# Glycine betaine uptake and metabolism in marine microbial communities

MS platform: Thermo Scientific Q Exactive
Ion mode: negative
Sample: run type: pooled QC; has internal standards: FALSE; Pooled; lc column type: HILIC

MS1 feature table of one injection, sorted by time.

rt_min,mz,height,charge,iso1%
11.28,112.9845,4.0e5,-,-
11.28,114.9350,2.4e5,-,-
11.29,145.0609,4.3e5,-,-
11.31,61.0270,3.2e5,-,-
11.31,312.1303,1.1e5,-,-
11.32,157.0115,1.3e5,-,-
11.34,331.1150,2.0e5,-,-
11.34,100.0029,9.1e4,-,-
11.35,132.0557,7.2e5,-,-
11.35,63.9994,2.0e5,-,-
11.35,222.9147,1.3e5,-,-
11.37,145.0509,4.8e5,-,-
11.37,114.9350,2.7e5,-,-
11.37,135.9441,9.0e4,-,-
11.38,60.8695,5.9e5,-,-
11.40,61.0037,5.5e5,-,-
11.45,171.0668,6.7e5,-,-
11.45,130.0401,5.3e5,-,-
11.45,186.0779,3.8e5,-,-
11.45,198.0780,2.3e5,-,-
11.45,96.0079,1.4e5,-,-
11.46,228.9316,1.6e5,-,-
11.46,238.9484,1.6e5,-,-
11.48,246.9299,2.3e5,-,-
11.48,141.0005,1.3e5,-,-
11.49,125.8988,1.0e5,-,-
11.51,135.9439,9.2e4,-,-
11.52,130.0400,7.2e5,-,-
11.52,105.0446,7.0e5,-,-
11.52,136.0506,6.9e5,-,-
11.52,92.0242,6.9e5,-,-
11.52,120.0556,6.4e5,-,-
11.52,163.0617,6.4e5,-,-
11.52,134.0350,6.2e5,-,-
11.52,121.0508,6.1e5,-,-
11.52,157.0512,5.8e5,-,-
11.52,118.0400,5.7e5,-,-
11.52,133.0508,5.1e5,-,-
11.52,68.0130,4.9e5,-,-
11.52,150.0664,4.5e5,-,-
11.52,81.0446,4.1e5,-,-
11.52,110.0347,3.9e5,-,-
11.52,95.0239,3.8e5,-,-
11.52,123.0553,3.7e5,-,-
11.52,162.0665,3.5e5,-,-
11.52,99.0188,3.3e5,-,-
11.52,175.0615,3.3e5,-,-
11.52,111.0552,2.4e5,-,-
11.52,74.0235,2.1e5,-,-
11.52,173.0457,2.1e5,-,-
11.52,138.0663,1.8e5,-,-
11.54,60.9734,1.6e5,-,-
11.55,60.9568,3.2e5,-,-
11.55,115.0390,1.7e5,-,-
11.55,213.0730,1.7e5,-,-
11.57,351.0412,7.2e5,-,-
11.57,172.9760,1.2e5,-,-
11.57,117.9276,1.0e5,-,-
11.59,75.9934,1.9e5,-,-
11.59,148.9610,1.7e5,-,-
11.60,60.8695,5.8e5,-,-
11.60,82.0286,4.3e5,-,-
11.60,560.8757,2.3e5,-,-
11.60,122.0348,2.2e5,-,-
11.60,107.0239,1.8e5,-,-
11.60,124.0505,1.7e5,-,-
11.60,137.0347,1.3e5,-,-
11.60,89.0232,1.1e5,-,-
11.62,346.0558,1.5e5,-,-
11.62,129.0911,1.2e5,-,-
11.63,318.0960,3.0e5,-,-
11.63,80.9156,1.4e5,-,-
11.63,256.0955,1.3e5,-,-
11.63,100.0029,8.5e4,-,-
11.66,61.0049,3.3e5,-,-
11.66,171.0056,3.0e5,-,-
11.68,61.0270,3.4e5,-,-
11.68,101.0232,1.7e5,-,-
11.71,60.8695,4.8e5,-,-
11.71,128.0343,3.8e5,-,-
11.71,168.0271,2.8e5,-,-
11.72,102.0549,3.9e5,-,-
11.72,186.0253,1.5e5,-,-
11.74,114.9351,2.8e5,-,-
11.77,161.0449,2.9e5,-,-
11.79,189.0775,7.3e4,-,-
11.80,293.1758,1.0e5,-,-
11.83,61.0103,1.4e5,-,-
11.83,199.1698,1.0e5,-,-
11.85,211.0373,2.7e5,-,-
11.87,60.8695,6.8e5,-,-
11.87,341.1092,2.8e5,-,-
11.88,416.1451,3.6e5,-,-
11.88,375.1313,2.2e5,-,-
11.88,175.0615,1.8e5,-,-
11.90,352.1462,3.2e5,-,-
11.91,214.0482,2.4e5,-,-
11.91,159.0667,1.7e5,-,-
11.91,213.0728,1.6e5,-,-
11.91,103.9978,1.0e5,-,-
11.93,60.9782,2.6e5,-,-
11.93,61.0058,1.8e5,-,-
11.96,227.8317,2.0e5,-,-
11.98,61.0358,3.8e5,-,-
11.98,132.0292,2.0e5,-,-
11.99,293.1762,1.3e5,-,-
12.01,73.0283,2.9e5,-,-
12.01,129.0911,1.3e5,-,-
12.01,100.0029,1.1e5,-,-
12.01,157.0117,9.0e4,-,-
12.02,65.0134,5.3e5,-,-
12.02,110.0348,1.2e5,-,-
12.06,147.0289,4.4e5,-,-
12.06,101.0233,1.4e5,-,-
12.07,114.9350,2.3e5,-,-
12.07,61.0094,2.0e5,-,-
12.09,171.0153,4.9e5,-,-
12.09,61.0269,2.9e5,-,-
12.09,77.0534,2.2e5,-,-
12.11,145.0133,1.4e5,-,-
12.12,130.0400,2.4e5,-,-
12.12,148.9610,1.8e5,-,-
12.19,181.0137,1.4e5,-,-
12.20,123.0553,2.1e5,-,-
12.20,175.0618,1.7e5,-,-
12.22,114.9350,2.6e5,-,-
12.22,101.0345,1.1e5,-,-
12.23,61.0027,3.2e5,-,-
12.23,85.0283,1.5e5,-,-
12.25,193.0714,1.1e5,-,-
12.26,98.9656,1.0e5,-,-
12.26,128.0342,9.4e4,-,-
12.28,61.0268,3.2e5,-,-
12.28,61.0040,2.1e5,-,-
12.29,135.9441,1.1e5,-,-
12.29,312.9016,1.1e5,-,-
12.31,115.0025,9.5e4,-,-
12.34,131.0353,2.5e5,-,-
12.34,74.0235,1.9e5,-,-
12.34,72.0079,1.7e5,-,-
12.34,129.0911,1.3e5,-,-
12.34,103.9977,1.1e5,-,-
12.36,228.9319,1.8e5,-,-
12.36,122.9664,1.3e5,-,-
12.39,171.0057,1.1e5,-,-
12.39,96.9763,1.1e5,-,-
12.41,114.0185,1.6e5,-,-
12.41,227.8298,1.5e5,-,-
12.42,111.0189,9.8e4,-,-
12.44,121.0284,5.9e5,-,-
12.44,110.0348,1.9e5,-,-
12.44,61.0051,1.6e5,-,-
12.44,125.0346,1.2e5,-,-
12.45,98.9657,1.0e5,-,-
12.47,68.0130,3.5e5,-,-
12.47,95.0239,2.0e5,-,-
12.47,133.0509,1.8e5,-,-
12.48,132.0557,5.9e5,-,-
12.48,145.0510,5.3e5,-,-
12.48,61.0270,3.1e5,-,-
12.48,92.0242,2.9e5,-,-
12.48,163.0617,2.5e5,-,-
12.48,81.0446,2.0e5,-,-
12.48,115.0026,1.0e5,-,-
12.50,162.9592,2.0e5,-,-
12.50,186.0779,1.6e5,-,-
12.50,188.9538,1.1e5,-,-
12.52,194.9055,9.4e4,-,-
12.53,114.9351,2.3e5,-,-
12.55,246.9299,2.8e5,-,-
12.55,88.0028,2.3e5,-,-
12.55,61.0040,1.9e5,-,-
12.55,116.9334,1.7e5,-,-
12.55,103.9978,1.2e5,-,-
12.56,103.0025,4.3e5,-,-
12.56,222.9147,1.7e5,-,-
12.58,172.9761,2.0e5,-,-
12.59,159.0668,2.5e5,-,-
12.61,157.0511,1.5e5,-,-
12.62,213.0728,1.6e5,-,-
12.62,129.0911,1.5e5,-,-
12.64,304.9206,1.5e5,-,-
12.64,101.0232,1.0e5,-,-
12.64,125.8985,1.0e5,-,-
12.65,61.0269,3.7e5,-,-
12.65,171.0668,2.3e5,-,-
12.65,135.9442,1.2e5,-,-
12.67,118.0400,1.9e5,-,-
12.67,89.0232,1.3e5,-,-
12.69,352.1462,3.1e5,-,-
12.69,84.0079,2.0e5,-,-
12.69,375.1316,1.6e5,-,-
12.69,85.0283,1.3e5,-,-
12.70,237.1244,1.5e5,-,-
12.70,280.9057,1.1e5,-,-
12.72,115.0025,1.4e5,-,-
12.72,98.9656,1.2e5,-,-
12.76,61.0055,2.9e5,-,-
12.81,101.0233,1.7e5,-,-
12.81,85.0283,1.3e5,-,-
